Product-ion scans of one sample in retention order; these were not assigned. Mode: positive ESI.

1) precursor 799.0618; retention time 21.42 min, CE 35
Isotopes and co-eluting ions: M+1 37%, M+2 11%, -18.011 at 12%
235.093 = 3, 245.061 = 4, 247.015 = 3, 273.132 = 5, 275.112 = 5, 301.054 = 3, 318.985 = 11, 337.044 = 100, 338.021 = 10, 445.043 = 4, 463.061 = 6, 780.942 = 11, 782.008 = 3

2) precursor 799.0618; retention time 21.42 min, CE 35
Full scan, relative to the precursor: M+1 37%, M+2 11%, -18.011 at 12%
235.088 = 2, 245.075 = 4, 247.179 = 2, 263.154 = 2, 273.141 = 5, 275.120 = 4, 301.010 = 3, 319.019 = 9, 337.037 = 100, 338.012 = 13, 339.134 = 2, 445.100 = 3, 463.096 = 7, 762.827 = 2, 780.920 = 10, 781.935 = 4

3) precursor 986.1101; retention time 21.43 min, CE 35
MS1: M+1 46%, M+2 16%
337.144 = 3, 780.966 = 5, 798.955 = 100

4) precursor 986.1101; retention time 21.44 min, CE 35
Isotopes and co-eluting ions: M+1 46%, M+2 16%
337.014 = 4, 338.031 = 2, 782.037 = 5, 798.962 = 31, 799.969 = 100, 949.307 = 2

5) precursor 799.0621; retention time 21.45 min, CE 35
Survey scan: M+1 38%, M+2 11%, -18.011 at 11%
235.003 = 3, 245.068 = 3, 247.140 = 2, 263.041 = 3, 273.027 = 6, 275.146 = 5, 291.021 = 2, 300.994 = 3, 319.038 = 12, 337.053 = 100, 338.004 = 13, 445.132 = 4, 463.059 = 6, 762.863 = 3, 781.000 = 10, 782.029 = 4

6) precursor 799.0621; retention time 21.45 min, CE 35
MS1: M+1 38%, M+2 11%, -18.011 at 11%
235.008 = 3, 245.075 = 4, 247.144 = 2, 273.072 = 5, 275.008 = 5, 301.025 = 3, 319.036 = 11, 337.052 = 100, 338.059 = 12, 444.972 = 3, 463.024 = 6, 780.991 = 10, 782.010 = 3

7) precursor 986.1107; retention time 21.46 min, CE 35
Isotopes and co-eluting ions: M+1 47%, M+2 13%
337.138 = 3, 780.962 = 5, 798.966 = 100

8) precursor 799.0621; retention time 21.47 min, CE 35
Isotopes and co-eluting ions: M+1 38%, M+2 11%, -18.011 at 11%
234.993 = 3, 245.007 = 4, 246.021 = 3, 247.147 = 5, 273.001 = 7, 273.941 = 5, 275.066 = 10, 301.083 = 5, 319.040 = 14, 320.052 = 9, 321.156 = 8, 337.008 = 100, 338.064 = 75, 339.032 = 69, 444.932 = 3, 446.239 = 4, 447.147 = 4, 463.060 = 6, 464.084 = 4, 465.047 = 5, 764.976 = 7, 783.064 = 32

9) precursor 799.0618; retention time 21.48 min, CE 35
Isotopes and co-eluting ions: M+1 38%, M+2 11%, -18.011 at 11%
235.118 = 4, 245.148 = 3, 273.084 = 6, 275.067 = 5, 291.004 = 3, 301.106 = 4, 319.016 = 13, 337.024 = 100, 338.045 = 11, 445.091 = 3, 463.077 = 6, 762.802 = 2, 780.872 = 10, 781.951 = 4

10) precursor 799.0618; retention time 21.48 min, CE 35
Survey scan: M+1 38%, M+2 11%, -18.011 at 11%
235.102 = 3, 245.131 = 4, 246.997 = 3, 262.992 = 2, 273.010 = 4, 275.088 = 4, 301.050 = 3, 318.992 = 12, 337.036 = 100, 338.039 = 15, 339.159 = 2, 445.024 = 4, 463.076 = 7, 762.895 = 2, 780.977 = 11, 782.016 = 3

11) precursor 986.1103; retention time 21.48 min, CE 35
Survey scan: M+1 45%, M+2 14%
337.137 = 3, 781.024 = 4, 798.955 = 100

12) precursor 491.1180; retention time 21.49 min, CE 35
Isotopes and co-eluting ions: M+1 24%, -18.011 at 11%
147.071 = 6, 321.154 = 13, 327.148 = 4, 473.048 = 100, 474.164 = 3

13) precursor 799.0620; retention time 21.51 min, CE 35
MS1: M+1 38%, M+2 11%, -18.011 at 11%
235.013 = 3, 245.055 = 4, 247.095 = 2, 273.004 = 6, 275.118 = 5, 301.089 = 3, 319.024 = 10, 337.033 = 100, 338.029 = 10, 445.078 = 4, 463.162 = 7, 762.939 = 2, 780.971 = 10, 782.009 = 3

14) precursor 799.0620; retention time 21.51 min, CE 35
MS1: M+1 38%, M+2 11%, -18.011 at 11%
235.047 = 3, 245.054 = 4, 247.191 = 2, 273.036 = 6, 275.070 = 6, 300.955 = 4, 319.018 = 10, 336.997 = 100, 338.077 = 13, 339.077 = 3, 444.985 = 4, 463.092 = 5, 780.986 = 11, 781.964 = 4

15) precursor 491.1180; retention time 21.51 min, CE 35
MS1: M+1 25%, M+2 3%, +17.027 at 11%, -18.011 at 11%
147.108 = 5, 321.131 = 13, 327.011 = 4, 473.090 = 100, 474.190 = 5

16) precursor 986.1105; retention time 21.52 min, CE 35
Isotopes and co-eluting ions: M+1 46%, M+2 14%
337.077 = 3, 781.058 = 4, 798.944 = 100

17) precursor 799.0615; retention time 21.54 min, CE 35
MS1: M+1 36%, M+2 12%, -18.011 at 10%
235.044 = 2, 245.002 = 4, 273.053 = 5, 275.052 = 5, 291.070 = 3, 301.094 = 3, 319.028 = 11, 336.999 = 100, 338.019 = 11, 445.031 = 4, 463.028 = 6, 762.934 = 2, 780.961 = 9, 782.115 = 3

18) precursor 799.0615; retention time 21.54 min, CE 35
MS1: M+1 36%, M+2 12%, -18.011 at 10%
235.130 = 3, 245.048 = 5, 247.144 = 2, 273.038 = 6, 275.064 = 5, 300.992 = 3, 319.004 = 10, 337.029 = 100, 338.038 = 14, 445.039 = 4, 463.084 = 5, 762.945 = 3, 780.925 = 10, 781.987 = 4

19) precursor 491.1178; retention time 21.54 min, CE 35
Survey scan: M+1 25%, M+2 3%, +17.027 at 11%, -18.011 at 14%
147.066 = 5, 321.096 = 13, 327.197 = 4, 420.240 = 3, 473.030 = 100, 474.104 = 12

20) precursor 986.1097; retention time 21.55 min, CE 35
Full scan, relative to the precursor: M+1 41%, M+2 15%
337.117 = 2, 780.907 = 5, 798.941 = 100

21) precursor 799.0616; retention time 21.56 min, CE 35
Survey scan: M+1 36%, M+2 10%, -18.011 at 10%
235.070 = 3, 245.075 = 3, 247.178 = 2, 273.095 = 5, 275.016 = 5, 301.019 = 4, 319.048 = 12, 337.033 = 100, 338.027 = 11, 444.952 = 4, 463.057 = 6, 762.973 = 2, 780.953 = 10, 781.975 = 3

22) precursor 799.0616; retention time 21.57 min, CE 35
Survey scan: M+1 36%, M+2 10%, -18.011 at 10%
235.041 = 2, 244.962 = 3, 247.103 = 2, 273.025 = 5, 275.055 = 5, 300.999 = 4, 319.041 = 10, 337.051 = 100, 338.056 = 11, 339.088 = 2, 444.965 = 4, 463.056 = 5, 780.932 = 11, 782.031 = 3

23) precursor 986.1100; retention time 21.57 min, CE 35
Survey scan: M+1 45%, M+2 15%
337.041 = 2, 781.002 = 5, 798.950 = 100

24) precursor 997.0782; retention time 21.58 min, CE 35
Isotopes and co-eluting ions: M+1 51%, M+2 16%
303.070 = 27, 337.061 = 48, 339.130 = 30, 365.129 = 14, 383.053 = 87, 395.001 = 15, 410.968 = 37, 438.962 = 100, 439.978 = 19, 453.023 = 31, 463.071 = 56, 467.039 = 45, 472.914 = 29, 481.038 = 14, 484.990 = 46, 491.014 = 90, 498.913 = 35, 516.903 = 30, 643.015 = 46, 825.204 = 38, 826.304 = 15, 978.768 = 28

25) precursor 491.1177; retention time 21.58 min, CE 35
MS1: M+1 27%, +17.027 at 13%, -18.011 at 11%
147.161 = 5, 321.120 = 9, 326.900 = 3, 392.308 = 2, 420.277 = 9, 473.090 = 100, 474.206 = 47

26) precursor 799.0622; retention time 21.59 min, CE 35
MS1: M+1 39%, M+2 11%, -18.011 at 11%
245.057 = 4, 247.186 = 2, 263.101 = 2, 273.059 = 6, 275.088 = 4, 301.037 = 4, 319.036 = 9, 320.041 = 2, 337.009 = 100, 338.135 = 10, 444.969 = 3, 463.040 = 7, 762.879 = 2, 781.006 = 12, 782.052 = 5

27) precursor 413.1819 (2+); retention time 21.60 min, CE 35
182.099 = 3, 249.130 = 4, 286.199 = 2, 376.411 = 3, 381.440 = 7, 390.421 = 100, 391.284 = 6, 396.288 = 9, 399.334 = 33, 400.305 = 3, 404.305 = 47, 405.211 = 3, 644.165 = 4, 678.217 = 3, 738.265 = 15, 739.256 = 6

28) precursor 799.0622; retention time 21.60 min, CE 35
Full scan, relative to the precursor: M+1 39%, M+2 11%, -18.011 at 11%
235.089 = 3, 245.059 = 3, 247.109 = 2, 273.002 = 5, 275.063 = 5, 301.042 = 5, 319.063 = 10, 337.000 = 100, 338.078 = 12, 445.061 = 4, 463.081 = 6, 762.849 = 2, 780.967 = 10, 782.015 = 3

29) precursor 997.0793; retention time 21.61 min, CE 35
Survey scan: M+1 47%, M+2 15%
303.070 = 21, 337.033 = 52, 339.065 = 28, 367.089 = 15, 383.100 = 68, 410.959 = 27, 438.997 = 100, 439.975 = 17, 452.990 = 24, 463.056 = 45, 466.977 = 33, 472.967 = 26, 481.059 = 19, 484.916 = 42, 491.022 = 88, 492.071 = 17, 498.933 = 33, 516.946 = 24, 643.053 = 42, 825.265 = 49, 826.337 = 22, 978.853 = 24

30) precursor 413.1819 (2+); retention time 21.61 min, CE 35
182.060 = 3, 249.070 = 6, 286.133 = 3, 322.685 = 3, 381.434 = 7, 390.391 = 100, 395.656 = 4, 396.285 = 7, 399.350 = 41, 404.353 = 55, 644.262 = 5, 678.273 = 4, 738.255 = 19, 739.250 = 5

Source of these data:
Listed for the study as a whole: Jatropha curcas, blank sample
Acquired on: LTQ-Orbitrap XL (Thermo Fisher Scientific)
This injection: dev stage: stage 2; isolate: KDRI2022_SE15_JC0002; organism: Jatropha curcas
Project: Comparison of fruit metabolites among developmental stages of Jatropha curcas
